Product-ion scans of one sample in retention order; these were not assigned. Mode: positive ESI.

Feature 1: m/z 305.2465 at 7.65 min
          ProductMz RelativeIntensity %
=======================================
             90.039                   2
             93.072                   2
            173.096                   2
            251.206                   2
            293.087                   4
            300.832                   2
            305.244                 100

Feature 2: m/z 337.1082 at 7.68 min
          ProductMz RelativeIntensity %
=======================================
             85.106                   5
            143.005                   5
            143.105                   5
            174.990                   6
            181.163                   5
            207.185                   6
            273.188                   4
            276.875                   5
            308.901                   5
            335.256                   6
            337.106                 100

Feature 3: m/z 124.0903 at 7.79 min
          ProductMz RelativeIntensity %
=======================================
             81.075                   7
             83.064                  11
            116.976                   4
            124.090                 100

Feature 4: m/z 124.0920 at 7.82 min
          ProductMz RelativeIntensity %
=======================================
             80.006                   4
             92.954                   3
            115.952                   4
            124.090                 100

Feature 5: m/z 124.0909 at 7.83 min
          ProductMz RelativeIntensity %
=======================================
             83.066                   6
            115.969                   3
            116.976                   3
            124.091                 100

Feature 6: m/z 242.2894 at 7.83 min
          ProductMz RelativeIntensity %
=======================================
            127.977                 100
            132.969                  81
            224.096                  86

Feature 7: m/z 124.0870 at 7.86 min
          ProductMz RelativeIntensity %
=======================================
             84.051                   2
            124.090                 100

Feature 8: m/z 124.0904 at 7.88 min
          ProductMz RelativeIntensity %
=======================================
             83.066                   5
             84.046                   3
            107.064                   3
            108.981                   6
            124.090                 100

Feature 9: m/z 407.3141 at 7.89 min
          ProductMz RelativeIntensity %
=======================================
            125.029                   4
            151.075                  10
            184.073                  14
            197.056                   4
            206.883                   4
            231.138                   4
            246.089                   5
            293.170                   4
            305.243                   4
            315.962                   7
            325.264                   5
            337.171                   7
            338.167                   4
            349.181                   5
            368.958                   8
            388.287                   4
            389.254                   4
            389.477                   5
            394.281                   6
            405.155                   5
            405.380                   5
            407.313                 100

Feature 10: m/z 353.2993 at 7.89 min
          ProductMz RelativeIntensity %
=======================================
             81.074                   9
             85.105                   8
             86.099                  12
             90.981                   9
             95.019                   7
             98.990                  10
            109.104                   8
            113.135                   7
            131.094                  11
            184.077                 100
            210.150                  12
            219.141                   8
            234.183                  11
            236.242                   8
            239.259                  13
            244.862                   8
            264.264                  22
            265.278                   9
            266.277                   8
            331.302                  47
            332.311                   7
            353.298                  18

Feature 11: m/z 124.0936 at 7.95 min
          ProductMz RelativeIntensity %
=======================================
             83.062                   4
            107.090                   4
            124.090                 100

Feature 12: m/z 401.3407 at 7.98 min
          ProductMz RelativeIntensity %
=======================================
             85.019                   8
             86.098                   7
            148.930                   7
            184.081                   9
            185.907                   6
            199.075                  10
            203.144                   6
            204.142                  11
            208.214                   6
            252.189                   6
            264.271                  10
            332.779                   8
            336.241                   9
            353.340                   9
            378.001                  15
            378.999                   6
            390.262                  27
            391.275                  11
            399.191                   7
            399.306                  30
            399.380                   7
            401.346                 100

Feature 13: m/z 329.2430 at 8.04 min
          ProductMz RelativeIntensity %
=======================================
             95.091                   5
            101.065                   5
            119.087                   6
            124.094                   4
            135.116                   4
            162.913                   4
            179.041                   7
            265.253                   3
            268.277                   4
            277.110                   4
            285.253                   3
            285.289                   4
            286.288                  18
            286.996                   6
            287.120                   8
            293.181                   3
            308.891                   4
            310.313                   4
            311.293                   3
            327.237                   3
            327.340                   3
            329.243                 100

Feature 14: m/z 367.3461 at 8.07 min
          ProductMz RelativeIntensity %
=======================================
             87.044                  31
            125.137                  20
            135.121                  26
            174.976                  20
            179.145                  40
            202.905                  24
            233.987                  38
            253.884                  38
            287.261                  24
            323.113                  19
            324.815                  20
            365.136                 100
            365.306                  49

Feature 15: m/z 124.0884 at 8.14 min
          ProductMz RelativeIntensity %
=======================================
            107.062                   2
            116.975                   3
            124.090                 100

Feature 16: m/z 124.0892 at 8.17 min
          ProductMz RelativeIntensity %
=======================================
             80.054                   4
             84.061                   4
            124.091                 100

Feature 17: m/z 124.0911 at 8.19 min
          ProductMz RelativeIntensity %
=======================================
            115.971                   4
            116.974                   4
            124.092                 100

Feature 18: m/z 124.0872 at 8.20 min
          ProductMz RelativeIntensity %
=======================================
             82.070                  44
             83.067                 100
            115.966                  38

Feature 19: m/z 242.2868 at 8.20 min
          ProductMz RelativeIntensity %
=======================================
             86.107                  11
            107.056                   8
            157.938                   8
            161.972                  18
            174.944                   5
            185.086                   8
            227.132                   6
            242.286                 100

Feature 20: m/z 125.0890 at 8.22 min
          ProductMz RelativeIntensity %
=======================================
             83.066                  26
            125.086                 100

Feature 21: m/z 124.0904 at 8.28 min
          ProductMz RelativeIntensity %
=======================================
             83.065                   6
            107.064                   4
            115.954                   2
            116.974                   2
            124.091                 100

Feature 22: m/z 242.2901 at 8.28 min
          ProductMz RelativeIntensity %
=======================================
            163.152                   4
            184.896                   6
            196.100                   6
            203.099                   9
            212.106                   5
            213.139                   4
            242.286                 100

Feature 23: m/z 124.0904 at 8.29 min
          ProductMz RelativeIntensity %
=======================================
             83.067                  11
            124.090                 100

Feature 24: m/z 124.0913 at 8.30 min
          ProductMz RelativeIntensity %
=======================================
             79.060                   2
             83.067                   3
            124.090                 100

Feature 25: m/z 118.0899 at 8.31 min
          ProductMz RelativeIntensity %
=======================================
             76.941                   4
            118.089                 100

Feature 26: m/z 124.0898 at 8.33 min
          ProductMz RelativeIntensity %
=======================================
             83.065                   2
            107.062                   2
            116.980                   1
            124.091                 100

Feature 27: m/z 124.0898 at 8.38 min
          ProductMz RelativeIntensity %
=======================================
             83.065                   1
             84.053                   2
             84.085                   2
            101.952                   1
            115.968                   1
            124.091                 100

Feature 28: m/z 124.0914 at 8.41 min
          ProductMz RelativeIntensity %
=======================================
             83.065                   2
            115.963                   2
            116.976                   2
            124.090                 100

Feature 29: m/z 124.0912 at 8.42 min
          ProductMz RelativeIntensity %
=======================================
             75.010                   1
             83.067                   3
             84.047                   5
            107.059                   2
            115.124                   2
            116.978                   3
            124.091                 100

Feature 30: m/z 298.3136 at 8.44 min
          ProductMz RelativeIntensity %
=======================================
            125.132                   4
            139.152                   5
            153.936                   5
            164.003                   5
            171.068                   5
            184.896                  28
            215.086                   5
            233.228                   4
            233.900                   5
            251.910                   5
            252.871                   8
            258.859                   5
            279.193                   4
            280.234                   5
            296.135                   7
            296.291                   5
            298.311                 100

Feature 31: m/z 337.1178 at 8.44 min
          ProductMz RelativeIntensity %
=======================================
            119.008                  67
            133.094                  75
            151.096                  58
            160.092                  72
            184.175                  92
            192.085                  53
            223.069                  53
            277.209                 100
            321.297                  61
            335.315                  81

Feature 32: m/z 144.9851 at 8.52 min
          ProductMz RelativeIntensity %
=======================================
            121.970                 100
            131.963                  16
            144.987                  23

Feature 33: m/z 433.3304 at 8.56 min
          ProductMz RelativeIntensity %
=======================================
             83.088                  10
             98.990                   8
            118.972                   9
            133.980                   6
            158.965                   6
            169.054                   9
            181.987                   6
            223.046                   7
            226.958                  17
            235.129                   8
            288.964                   6
            311.296                   8
            314.271                   7
            320.864                   9
            335.124                   6
            431.445                   7
            433.326                 100

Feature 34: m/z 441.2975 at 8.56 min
          ProductMz RelativeIntensity %
=======================================
            173.024                   6
            231.104                   7
            260.941                   7
            284.822                   6
            297.120                   6
            315.146                   6
            333.248                  10
            338.302                   7
            409.344                   9
            438.340                   6
            439.266                   6
            439.357                   8
            441.293                 100

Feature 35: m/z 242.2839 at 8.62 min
          ProductMz RelativeIntensity %
=======================================
            170.167                   8
            175.040                   5
            184.870                   7
            184.895                  10
            199.127                   8
            221.892                   5
            242.287                 100

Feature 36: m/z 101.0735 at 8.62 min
          ProductMz RelativeIntensity %
=======================================
            100.058                   9
            100.083                   8
            100.115                   5
            101.076                 100

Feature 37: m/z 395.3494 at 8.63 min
          ProductMz RelativeIntensity %
=======================================
             81.072                   5
             90.981                  26
            158.965                  16
            172.066                   5
            226.954                  16
            259.086                   6
            276.124                   6
            284.808                   4
            311.303                   6
            326.223                   7
            335.211                   4
            337.097                   7
            393.220                   5
            395.349                 100

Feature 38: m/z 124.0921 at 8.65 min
          ProductMz RelativeIntensity %
=======================================
             74.945                   1
             83.066                   4
            107.066                   2
            124.090                 100

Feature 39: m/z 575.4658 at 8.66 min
          ProductMz RelativeIntensity %
=======================================
            130.160                   5
            140.075                   6
            157.073                   7
            200.944                   7
            211.044                   7
            293.205                   5
            293.238                   6
            295.225                  12
            296.230                   5
            300.292                   6
            305.888                   5
            321.240                  14
            326.378                   6
            345.152                   6
            384.725                   4
            408.192                   5
            421.201                   5
            462.716                   5
            573.373                  11
            573.490                   9
            573.614                   7
            575.471                 100

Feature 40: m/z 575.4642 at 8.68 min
          ProductMz RelativeIntensity %
=======================================
             90.984                   3
             94.068                   2
            125.101                   3
            125.134                   3
            135.117                   2
            190.910                   3
            237.223                   2
            239.035                   4
            266.169                   4
            274.108                   4
            277.176                   3
            295.229                   5
            321.240                  17
            336.844                   3
            352.923                   3
            505.794                   2
            568.950                   2
            573.353                   3
            573.398                   4
            573.426                   4
            573.473                  12
            575.467                 100

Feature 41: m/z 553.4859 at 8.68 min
          ProductMz RelativeIntensity %
=======================================
             75.051                   5
             80.954                   5
             90.986                   7
             99.086                   4
            154.138                   4
            171.138                   4
            184.884                   5
            189.041                   5
            221.235                   4
            245.229                   5
            251.127                   4
            255.234                   6
            263.241                  33
            264.238                   4
            281.242                   7
            298.350                  19
            299.361                   4
            301.292                   4
            534.497                   4
            550.628                 100
            551.529                   4
            551.632                  37

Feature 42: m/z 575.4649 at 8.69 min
          ProductMz RelativeIntensity %
=======================================
            159.131                   4
            184.895                   5
            193.166                   4
            208.920                   4
            263.216                   4
            268.948                   5
            280.267                   4
            284.818                   7
            295.228                   9
            321.237                  14
            409.296                   4
            426.725                   5
            436.433                   4
            446.980                   5
            482.776                   5
            532.434                   6
            571.712                   5
            573.363                   4
            573.464                   8
            573.501                  18
            573.549                   6
            575.462                 100

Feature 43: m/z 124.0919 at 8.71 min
          ProductMz RelativeIntensity %
=======================================
            107.065                   2
            124.092                 100

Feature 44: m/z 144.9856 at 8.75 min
          ProductMz RelativeIntensity %
=======================================
            121.970                 100
            122.975                   5
            131.965                  12
            144.986                  27

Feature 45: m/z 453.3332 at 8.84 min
          ProductMz RelativeIntensity %
=======================================
             82.950                   3
            105.073                   3
            106.054                   4
            113.025                   3
            162.915                   4
            165.166                   4
            184.884                   3
            187.037                  30
            188.045                   4
            205.047                   5
            216.926                   3
            218.911                   3
            268.301                   5
            284.812                  12
            304.990                   3
            311.128                   3
            329.127                   4
            436.408                   3
            442.263                   3
            443.760                   3
            450.218                   4
            453.334                 100

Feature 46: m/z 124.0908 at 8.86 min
          ProductMz RelativeIntensity %
=======================================
             77.086                   2
             83.065                   2
            107.069                   1
            124.091                 100

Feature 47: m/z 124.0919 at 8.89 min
          ProductMz RelativeIntensity %
=======================================
             83.065                   3
             98.969                   1
            115.968                   3
            116.981                   3
            124.091                 100

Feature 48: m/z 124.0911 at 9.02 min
          ProductMz RelativeIntensity %
=======================================
             83.065                   3
            115.968                   1
            116.979                   1
            124.091                 100

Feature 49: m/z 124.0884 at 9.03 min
          ProductMz RelativeIntensity %
=======================================
             83.066                   1
             84.064                   2
            100.955                   1
            115.966                   1
            116.973                   2
            124.091                 100

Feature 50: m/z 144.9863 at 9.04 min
          ProductMz RelativeIntensity %
=======================================
             85.043                   4
            121.970                 100
            123.966                  10
            131.965                  11
            144.985                  38

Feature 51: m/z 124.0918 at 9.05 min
          ProductMz RelativeIntensity %
=======================================
             84.049                   2
            108.065                   1
            124.091                 100

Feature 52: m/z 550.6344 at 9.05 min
          ProductMz RelativeIntensity %
=======================================
             90.983                   3
             97.104                   4
            141.078                   3
            182.108                   3
            216.923                   3
            218.920                   3
            242.097                   3
            262.258                   4
            265.276                   3
            281.275                   4
            298.216                   3
            298.342                  18
            307.216                   3
            361.155                   3
            406.209                   3
            444.075                   3
            517.473                   3
            534.489                   4
            547.469                   3
            548.382                   5
            548.953                   3
            550.629                 100

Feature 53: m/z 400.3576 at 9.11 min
          ProductMz RelativeIntensity %
=======================================
             81.074                   6
             85.034                   9
            101.099                   5
            157.105                  10
            183.062                   8
            247.008                   5
            263.927                   8
            284.808                   7
            288.976                   6
            311.304                   6
            365.970                   9
            371.237                  11
            372.179                  10
            378.001                  15
            381.248                  11
            382.266                   6
            398.292                  12
            400.353                 100

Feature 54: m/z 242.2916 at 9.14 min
          ProductMz RelativeIntensity %
=======================================
             90.984                  84
             99.086                  58
            184.894                 100
            185.895                  74
            191.147                  74
            199.224                  55
            225.749                  52

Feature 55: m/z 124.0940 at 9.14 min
          ProductMz RelativeIntensity %
=======================================
             83.066                   3
             84.049                   1
             85.082                   1
            102.959                   1
            107.063                   2
            115.968                   2
            116.976                   1
            124.091                 100

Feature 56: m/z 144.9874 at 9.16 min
          ProductMz RelativeIntensity %
=======================================
            121.970                 100
            131.966                  10
            144.986                  25

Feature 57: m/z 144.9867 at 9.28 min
          ProductMz RelativeIntensity %
=======================================
            121.970                 100
            131.967                  10
            144.985                  29

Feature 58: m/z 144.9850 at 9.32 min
          ProductMz RelativeIntensity %
=======================================
            121.970                 100
            123.967                  10
            131.966                  16
            144.986                  22

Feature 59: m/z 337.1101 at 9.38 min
          ProductMz RelativeIntensity %
=======================================
            132.988                   6
            162.887                   4
            181.041                   5
            190.913                   5
            198.081                   4
            212.136                   4
            270.977                   5
            296.975                   6
            306.095                   5
            315.158                   6
            322.312                   4
            335.078                   4
            335.181                   7
            335.216                   4
            337.108                 100

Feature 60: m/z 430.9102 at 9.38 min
          ProductMz RelativeIntensity %
=======================================
             90.978                  10
            151.158                   8
            158.971                  13
            163.119                   7
            165.094                  27
            177.096                   9
            184.888                  12
            190.912                  10
            205.119                   6
            219.141                   7
            221.867                  11
            226.952                 100
            227.186                   6
            232.089                  11
            260.896                   7
            363.196                   9
            383.204                   9
            413.068                  12
            428.306                  13
            428.402                   7
            429.324                  15
            429.375                  38

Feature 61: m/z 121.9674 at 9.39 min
          ProductMz RelativeIntensity %
=======================================
             83.065                 100

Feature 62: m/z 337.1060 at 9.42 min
          ProductMz RelativeIntensity %
=======================================
             91.059                   6
            135.009                   6
            221.115                   4
            243.086                   4
            270.988                   4
            278.187                   5
            321.292                   4
            335.060                   4
            335.173                   9
            337.106                 100

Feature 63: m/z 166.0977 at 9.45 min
          ProductMz RelativeIntensity %
=======================================
             83.065                   7
            123.094                   5
            124.091                  63
            125.088                   7
            148.090                   6
            166.099                 100

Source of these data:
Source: Homo sapiens
Mass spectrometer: impact
Material: feces
Time: day 6
Extract: ethanol-water (9:1)
Method: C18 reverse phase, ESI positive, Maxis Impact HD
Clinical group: healthy
Study: Malawi Legume Study
